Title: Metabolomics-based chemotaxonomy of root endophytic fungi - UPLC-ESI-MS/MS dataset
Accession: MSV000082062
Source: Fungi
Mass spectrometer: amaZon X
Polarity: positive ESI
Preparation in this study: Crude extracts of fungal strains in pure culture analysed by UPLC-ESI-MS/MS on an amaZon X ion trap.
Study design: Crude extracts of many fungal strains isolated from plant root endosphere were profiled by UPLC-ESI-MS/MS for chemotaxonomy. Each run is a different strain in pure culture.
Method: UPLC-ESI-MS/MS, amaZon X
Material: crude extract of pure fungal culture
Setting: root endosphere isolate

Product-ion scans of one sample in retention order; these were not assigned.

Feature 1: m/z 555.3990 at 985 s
(511.1653 1.00)
(519.3848 0.66)
(536.4464 0.60)
(539.3278 0.45)
(551.2850 0.40)
(371.1993 0.39)
(537.3026 0.32)
(467.2206 0.32)
(327.0858 0.27)
(525.2721 0.27)
(483.2587 0.26)
(553.4851 0.25)
(155.0201 0.24)
(243.8711 0.23)
(461.2682 0.22)
(475.4799 0.22)
(389.1076 0.21)
(298.1877 0.20)
(409.1836 0.20)
(297.1957 0.20)
(271.1750 0.20)
(398.0537 0.19)
(395.0848 0.18)
(393.1155 0.18)
(524.5968 0.17)
(302.9773 0.17)
(347.0381 0.17)
(283.2404 0.16)

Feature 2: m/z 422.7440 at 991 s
(336.2153 1.00)
(337.2561 0.38)
(134.0996 0.35)
(148.0980 0.14)
(322.2262 0.09)
(350.1977 0.07)
(296.2901 0.06)
(351.2017 0.05)

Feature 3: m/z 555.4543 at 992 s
(511.2235 1.00)
(537.2693 0.59)
(371.2002 0.53)
(536.5597 0.52)
(379.1613 0.44)
(470.9911 0.42)
(519.4221 0.36)
(371.9596 0.35)
(508.2490 0.34)
(280.1165 0.34)
(483.3745 0.32)
(311.2317 0.28)
(495.2476 0.27)
(387.1238 0.26)
(512.1074 0.26)
(303.3341 0.26)
(258.9596 0.25)
(457.4906 0.24)
(347.1237 0.22)
(298.2036 0.21)
(280.9909 0.21)
(327.1411 0.21)
(273.0218 0.20)
(384.9869 0.20)
(425.1956 0.20)
(270.3094 0.20)
(410.1469 0.20)
(310.0844 0.20)

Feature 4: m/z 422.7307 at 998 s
(336.2397 1.00)
(337.2687 0.38)
(134.0847 0.15)
(148.1309 0.13)
(322.2247 0.09)
(350.2700 0.07)
(351.2786 0.06)

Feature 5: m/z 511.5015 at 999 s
(327.1679 1.00)
(467.1569 0.61)
(283.1095 0.60)
(343.0386 0.54)
(303.1166 0.46)
(256.1938 0.29)
(493.2716 0.25)
(371.1055 0.24)
(344.1449 0.23)
(492.4111 0.21)
(495.0227 0.20)
(466.3747 0.20)
(495.2722 0.19)
(494.3225 0.18)
(405.2804 0.18)
(343.2824 0.18)
(177.1020 0.18)
(449.0224 0.17)
(342.6784 0.17)
(270.3172 0.16)
(258.9605 0.16)
(381.1469 0.16)
(408.8033 0.15)
(301.3031 0.15)
(257.0032 0.14)
(269.2336 0.14)
(464.8870 0.13)
(444.4648 0.13)

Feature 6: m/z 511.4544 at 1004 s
(283.1694 1.00)
(343.1007 0.98)
(327.1440 0.68)
(495.2673 0.67)
(256.3016 0.56)
(467.1474 0.51)
(493.3379 0.39)
(371.1270 0.37)
(465.3217 0.31)
(467.3640 0.30)
(271.1832 0.26)
(494.3455 0.22)
(449.1854 0.22)
(425.1230 0.20)
(239.2067 0.20)
(303.1224 0.20)
(453.5168 0.20)
(443.2988 0.19)
(176.9696 0.19)
(341.7947 0.19)
(442.0107 0.18)
(373.0324 0.18)
(344.1450 0.17)
(379.1584 0.16)
(481.0843 0.16)
(344.8267 0.15)
(469.2043 0.14)
(253.1489 0.14)

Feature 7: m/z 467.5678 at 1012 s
(421.2505 1.00)
(259.0466 0.78)
(239.1348 0.64)
(423.1831 0.57)
(284.1503 0.53)
(451.2884 0.52)
(283.1009 0.48)
(449.3955 0.47)
(355.0028 0.46)
(273.0138 0.27)
(198.9640 0.26)
(409.2043 0.24)
(215.0328 0.18)
(147.1284 0.18)
(420.9244 0.16)
(221.0858 0.16)
(450.3258 0.16)
(255.1282 0.15)
(312.0871 0.14)
(151.1122 0.14)
(380.7404 0.14)
(343.1477 0.13)
(163.1210 0.13)
(399.1863 0.12)
(383.2650 0.11)
(369.0881 0.11)
(217.0856 0.11)
(251.0483 0.11)

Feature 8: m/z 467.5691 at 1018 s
(421.2121 1.00)
(451.3179 0.91)
(259.0916 0.47)
(423.1944 0.42)
(283.1195 0.33)
(240.0752 0.33)
(409.2266 0.32)
(239.0447 0.31)
(355.0401 0.29)
(147.1008 0.28)
(149.1735 0.26)
(198.8852 0.26)
(229.1693 0.23)
(449.1726 0.22)
(448.2325 0.22)
(341.2001 0.21)
(381.1627 0.21)
(311.1000 0.19)
(450.8832 0.17)
(450.2074 0.16)
(427.3839 0.16)
(375.7316 0.15)
(342.1810 0.15)
(419.8968 0.15)
(335.1463 0.15)
(390.1780 0.14)
(339.2298 0.14)
(405.1304 0.14)

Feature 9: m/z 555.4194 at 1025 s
(536.3454 1.00)
(537.2794 0.95)
(371.1268 0.77)
(538.4106 0.74)
(511.1740 0.73)
(539.4274 0.72)
(467.2270 0.62)
(509.3167 0.56)
(327.1044 0.50)
(385.1485 0.49)
(297.3601 0.46)
(385.7090 0.45)
(387.0404 0.42)
(347.0474 0.38)
(552.3015 0.38)
(301.0781 0.38)
(298.1569 0.36)
(423.2059 0.34)
(177.0843 0.33)
(271.1897 0.32)
(222.0331 0.32)
(326.9150 0.31)
(553.3842 0.31)
(471.2175 0.28)
(521.5376 0.28)
(469.5524 0.28)
(426.2897 0.27)
(512.2163 0.26)

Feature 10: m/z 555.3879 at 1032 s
(511.1760 1.00)
(521.3915 0.95)
(469.1960 0.78)
(387.0697 0.72)
(296.2156 0.64)
(539.2393 0.64)
(298.3135 0.64)
(538.5547 0.62)
(467.2619 0.50)
(327.1447 0.47)
(385.7732 0.46)
(509.4218 0.44)
(423.1503 0.43)
(347.1660 0.42)
(537.5493 0.42)
(301.1167 0.41)
(536.9104 0.40)
(537.2557 0.40)
(512.2323 0.38)
(449.1738 0.36)
(511.3505 0.34)
(538.2566 0.33)
(386.1531 0.33)
(410.1787 0.32)
(389.1290 0.30)
(493.2560 0.30)
(300.2750 0.29)
(367.4106 0.29)

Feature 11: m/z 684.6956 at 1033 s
(429.0468 1.00)
(430.0438 0.25)
(355.0530 0.13)
(431.0900 0.12)
(358.9258 0.10)
(599.1675 0.09)
(268.8869 0.07)
(597.2770 0.06)
(360.1758 0.05)

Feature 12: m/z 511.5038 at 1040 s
(283.1211 1.00)
(495.2372 0.75)
(467.1314 0.71)
(343.1404 0.58)
(344.1219 0.32)
(371.2379 0.29)
(327.1971 0.28)
(373.0989 0.26)
(342.6849 0.23)
(465.2051 0.22)
(494.2942 0.20)
(466.2581 0.19)
(445.0089 0.18)
(259.1931 0.17)
(444.1028 0.17)
(442.0475 0.16)
(379.1746 0.16)
(303.1373 0.14)
(284.1620 0.14)
(423.1475 0.13)
(468.0732 0.13)
(384.9906 0.12)
(347.0937 0.12)
(256.2044 0.11)
(426.1405 0.11)
(443.1843 0.11)
(425.0491 0.11)
(492.4031 0.11)

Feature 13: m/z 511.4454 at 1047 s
(343.0048 1.00)
(327.0920 0.93)
(371.0878 0.91)
(283.1444 0.90)
(495.3057 0.76)
(467.1707 0.70)
(369.6831 0.68)
(373.0537 0.62)
(451.2719 0.57)
(324.2984 0.55)
(492.4499 0.43)
(343.8124 0.41)
(342.6640 0.37)
(465.3850 0.37)
(317.2405 0.35)
(302.9789 0.33)
(303.1330 0.31)
(389.1155 0.31)
(256.2024 0.30)
(344.2083 0.30)
(495.0472 0.25)
(486.1799 0.25)
(421.1091 0.25)
(175.8486 0.24)
(466.3114 0.24)
(264.2720 0.23)
(429.7734 0.23)
(477.1383 0.22)

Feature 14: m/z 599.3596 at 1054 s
(555.1888 1.00)
(556.1636 0.37)
(449.2447 0.22)
(467.2612 0.20)
(300.2414 0.18)
(580.2050 0.17)
(579.7623 0.17)
(597.3358 0.16)
(303.1450 0.15)
(512.1852 0.14)
(516.1471 0.14)
(513.0305 0.13)
(509.2038 0.12)
(511.2014 0.12)
(371.0773 0.12)
(390.2721 0.12)
(580.7865 0.12)
(513.7491 0.11)
(532.8844 0.11)
(345.1795 0.11)
(537.2866 0.11)
(416.2554 0.10)
(531.3884 0.10)
(532.1821 0.10)
(538.2102 0.10)
(430.8347 0.10)
(506.4597 0.09)
(512.6178 0.09)

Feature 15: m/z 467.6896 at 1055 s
(421.2903 1.00)
(283.1732 0.58)
(451.2703 0.51)
(239.1002 0.51)
(258.9549 0.47)
(420.9049 0.44)
(448.9750 0.37)
(450.2366 0.34)
(355.0043 0.32)
(448.3287 0.32)
(424.0833 0.26)
(423.1987 0.24)
(289.0273 0.23)
(465.7486 0.23)
(311.0770 0.22)
(133.0893 0.21)
(405.1473 0.20)
(240.0028 0.16)
(326.9849 0.15)
(294.3654 0.15)
(380.9883 0.15)
(358.1090 0.15)
(320.2726 0.15)
(391.0534 0.14)
(231.0693 0.14)
(163.1148 0.14)
(383.1067 0.13)
(386.3344 0.13)

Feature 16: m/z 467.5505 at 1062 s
(423.1354 1.00)
(451.3256 0.84)
(283.1133 0.68)
(239.0460 0.59)
(421.3141 0.48)
(465.2389 0.40)
(465.6966 0.29)
(463.1183 0.28)
(355.0807 0.27)
(464.4033 0.27)
(463.9667 0.27)
(259.0423 0.26)
(255.0577 0.26)
(422.0706 0.23)
(420.9300 0.23)
(326.9699 0.22)
(424.1901 0.22)
(175.1410 0.20)
(461.7710 0.20)
(187.1790 0.19)
(240.0924 0.19)
(448.4163 0.19)
(409.3937 0.19)
(379.2349 0.18)
(449.3239 0.17)
(464.9960 0.17)
(161.1319 0.17)
(439.2165 0.16)

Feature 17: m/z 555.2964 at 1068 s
(296.3159 1.00)
(297.2656 0.83)
(511.1968 0.33)
(539.3727 0.30)
(449.1740 0.29)
(298.2576 0.23)
(327.2080 0.22)
(535.4635 0.22)
(536.5653 0.21)
(299.3159 0.21)
(300.2680 0.20)
(536.3748 0.20)
(533.9685 0.17)
(521.3969 0.17)
(489.1502 0.16)
(347.0484 0.15)
(270.2037 0.14)
(301.3016 0.14)
(283.1765 0.14)
(405.2034 0.14)
(423.1542 0.14)
(371.2571 0.13)
(524.8944 0.13)
(517.4594 0.13)
(328.1783 0.12)
(493.1779 0.12)
(537.2445 0.12)
(473.3672 0.12)

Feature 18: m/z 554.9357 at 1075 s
(296.3270 1.00)
(297.2944 0.74)
(298.2678 0.40)
(535.4829 0.26)
(534.0227 0.24)
(536.4775 0.18)
(299.3113 0.16)
(300.2392 0.14)
(301.2632 0.14)
(494.0531 0.13)
(541.6470 0.13)
(534.4327 0.13)
(536.2230 0.13)
(533.4825 0.12)
(407.0533 0.12)
(260.9851 0.12)
(511.2419 0.10)
(273.8346 0.09)
(467.2023 0.09)
(524.9003 0.08)
(511.7995 0.08)
(550.6528 0.07)
(278.1155 0.07)
(252.2093 0.07)
(455.9909 0.07)
(405.9920 0.07)
(510.4907 0.07)
(219.2716 0.07)

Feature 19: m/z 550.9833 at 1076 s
(296.2910 1.00)
(298.3385 0.42)
(533.2243 0.32)
(300.2501 0.27)
(294.3227 0.12)
(299.3632 0.12)
(282.2544 0.11)
(534.2271 0.11)
(465.3602 0.06)
(532.4807 0.05)
(425.2087 0.05)
(476.2446 0.04)

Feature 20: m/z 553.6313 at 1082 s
(296.2779 1.00)
(297.3123 0.18)
(300.2382 0.11)
(298.2955 0.10)
(531.0289 0.06)
(511.2395 0.05)
(299.2587 0.05)
(282.2940 0.04)

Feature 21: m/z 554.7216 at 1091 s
(296.2478 1.00)
(297.2645 0.69)
(540.0540 0.23)
(222.0160 0.23)
(283.2994 0.20)
(537.7883 0.19)
(493.2178 0.18)
(300.2324 0.18)
(301.3759 0.16)
(536.4414 0.15)
(510.6786 0.13)
(282.2911 0.13)
(512.4344 0.13)
(541.7971 0.13)
(298.2369 0.13)
(536.9723 0.13)
(511.2850 0.13)
(553.1469 0.12)
(496.0536 0.12)
(467.0915 0.12)
(534.9281 0.12)
(514.5546 0.12)
(425.7729 0.12)
(535.7112 0.12)
(537.1857 0.11)
(546.3355 0.11)
(511.1143 0.11)
(552.1790 0.11)

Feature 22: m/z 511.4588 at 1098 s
(467.2151 1.00)
(500.6869 0.56)
(327.1665 0.50)
(492.3071 0.46)
(502.4302 0.45)
(493.6957 0.43)
(426.3030 0.41)
(496.3353 0.32)
(509.9370 0.32)
(497.2795 0.30)
(493.3027 0.29)
(498.6831 0.28)
(465.5674 0.27)
(503.7436 0.27)
(486.7773 0.27)
(495.3778 0.25)
(424.7008 0.23)
(494.1977 0.23)
(466.1741 0.22)
(450.2229 0.22)
(464.2150 0.22)
(432.6959 0.22)
(428.9280 0.21)
(499.0620 0.21)
(488.1465 0.21)
(503.5669 0.20)
(489.1767 0.20)
(476.2492 0.20)

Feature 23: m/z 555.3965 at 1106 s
(511.2142 1.00)
(297.3046 0.74)
(536.5385 0.41)
(296.2812 0.37)
(537.1634 0.37)
(543.5207 0.32)
(534.2019 0.32)
(529.1605 0.31)
(539.3333 0.27)
(553.6838 0.25)
(524.8976 0.25)
(455.9666 0.25)
(457.1639 0.24)
(526.4861 0.24)
(495.8979 0.21)
(473.4535 0.21)
(491.2108 0.21)
(493.0751 0.20)
(545.2795 0.19)
(296.1208 0.19)
(538.0229 0.18)
(542.9282 0.18)
(512.0415 0.18)
(535.5637 0.18)
(519.4230 0.17)
(465.4702 0.17)
(510.4749 0.16)
(551.1779 0.16)

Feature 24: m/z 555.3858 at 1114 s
(511.2041 1.00)
(361.8573 0.82)
(542.8663 0.75)
(545.7722 0.66)
(493.1836 0.55)
(513.7150 0.55)
(296.2173 0.51)
(546.2264 0.47)
(491.6771 0.44)
(523.5343 0.43)
(458.1573 0.42)
(496.8144 0.42)
(538.8890 0.40)
(525.6517 0.40)
(552.6976 0.36)
(537.2566 0.36)
(510.2026 0.36)
(362.7631 0.35)
(509.7679 0.34)
(222.0367 0.33)
(492.3120 0.33)
(363.9281 0.33)
(511.3645 0.31)
(494.4614 0.29)
(539.5437 0.28)
(433.0900 0.28)
(520.4595 0.28)
(500.7552 0.27)

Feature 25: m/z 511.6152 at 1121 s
(502.2902 1.00)
(493.3024 0.96)
(491.1751 0.71)
(467.1816 0.58)
(491.5629 0.55)
(462.8656 0.54)
(503.8409 0.50)
(499.2610 0.47)
(492.4414 0.46)
(495.6029 0.45)
(497.7291 0.43)
(493.7501 0.42)
(490.1411 0.41)
(467.6785 0.36)
(492.7253 0.36)
(493.0877 0.33)
(489.5928 0.32)
(484.5555 0.32)
(495.1328 0.30)
(468.6901 0.28)
(483.7953 0.28)
(494.5912 0.28)
(486.6883 0.27)
(464.0497 0.27)
(410.8182 0.27)
(473.3098 0.27)
(505.0305 0.26)
(506.2440 0.25)

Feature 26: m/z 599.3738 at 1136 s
(555.2008 1.00)
(537.1336 0.51)
(592.9285 0.46)
(491.9687 0.33)
(511.2663 0.31)
(449.1281 0.23)
(551.9310 0.21)
(259.1162 0.20)
(556.3466 0.19)
(326.2406 0.18)
(580.2384 0.18)
(538.7406 0.18)
(450.2662 0.18)
(540.8030 0.17)
(591.3354 0.17)
(553.0377 0.15)
(554.5847 0.15)
(555.4170 0.14)
(345.0641 0.14)
(578.7802 0.14)
(526.5277 0.14)
(527.4081 0.13)
(467.2837 0.13)
(506.0242 0.13)
(580.8854 0.13)
(507.9798 0.12)
(553.9508 0.12)
(520.9592 0.12)

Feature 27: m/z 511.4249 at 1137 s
(467.2200 1.00)
(487.0216 0.92)
(488.6541 0.66)
(468.1652 0.56)
(470.1462 0.51)
(492.0859 0.49)
(492.9871 0.43)
(502.0275 0.35)
(465.2085 0.33)
(493.9252 0.33)
(491.3720 0.32)
(481.7515 0.29)
(496.7905 0.29)
(483.5616 0.29)
(452.7700 0.28)
(499.8532 0.27)
(474.9575 0.27)
(490.8068 0.27)
(491.0561 0.27)
(423.1538 0.26)
(506.5700 0.26)
(498.7106 0.24)
(501.1042 0.24)
(489.4308 0.23)
(487.8026 0.23)
(460.3655 0.22)
(509.3309 0.22)
(497.1499 0.21)

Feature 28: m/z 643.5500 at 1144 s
(599.3149 1.00)
(602.8351 0.99)
(421.8868 0.89)
(513.5274 0.78)
(625.9757 0.71)
(511.1157 0.70)
(544.8040 0.68)
(601.4285 0.65)
(614.5534 0.62)
(581.2191 0.60)
(259.0531 0.59)
(612.6917 0.58)
(578.7405 0.57)
(545.3655 0.48)
(551.2109 0.44)
(550.8390 0.41)
(510.2404 0.39)
(598.0261 0.39)
(600.2109 0.37)
(490.0233 0.37)
(602.4277 0.34)
(597.7092 0.32)
(361.0216 0.31)
(582.1782 0.31)
(626.4907 0.29)
(608.9587 0.16)
(587.7113 0.15)
(621.2079 0.14)

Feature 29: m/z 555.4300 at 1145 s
(510.0209 1.00)
(507.5535 0.62)
(532.3656 0.61)
(551.8044 0.52)
(496.9603 0.44)
(532.8038 0.44)
(531.3058 0.38)
(461.7720 0.35)
(492.4907 0.33)
(481.8030 0.31)
(476.8971 0.31)
(328.8033 0.30)
(221.1467 0.29)
(508.8344 0.29)
(467.1162 0.26)
(339.0528 0.23)
(534.5532 0.22)
(546.2408 0.18)
(374.1157 0.18)
(539.5844 0.17)
(493.7671 0.17)
(269.1469 0.17)
(515.5530 0.15)
(235.0532 0.14)
(530.9937 0.14)
(533.8031 0.13)
(553.4598 0.13)
(528.6473 0.12)

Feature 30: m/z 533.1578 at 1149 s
(515.7590 1.00)
(239.0865 0.65)
(170.9282 0.60)
(258.2411 0.41)
(525.2717 0.40)
(445.1133 0.39)
(232.9696 0.36)
(512.7249 0.33)
(468.7410 0.31)
(489.1486 0.30)
(496.2514 0.28)
(493.4911 0.26)
(411.3969 0.26)
(401.1466 0.25)
(194.9748 0.24)
(471.1803 0.24)
(469.3345 0.23)
(177.0100 0.22)
(327.1367 0.22)
(214.9661 0.22)
(488.9410 0.21)
(296.2717 0.21)
(512.0852 0.20)
(513.8032 0.20)
(447.3971 0.20)
(329.9595 0.18)
(527.9161 0.18)
(445.3332 0.17)
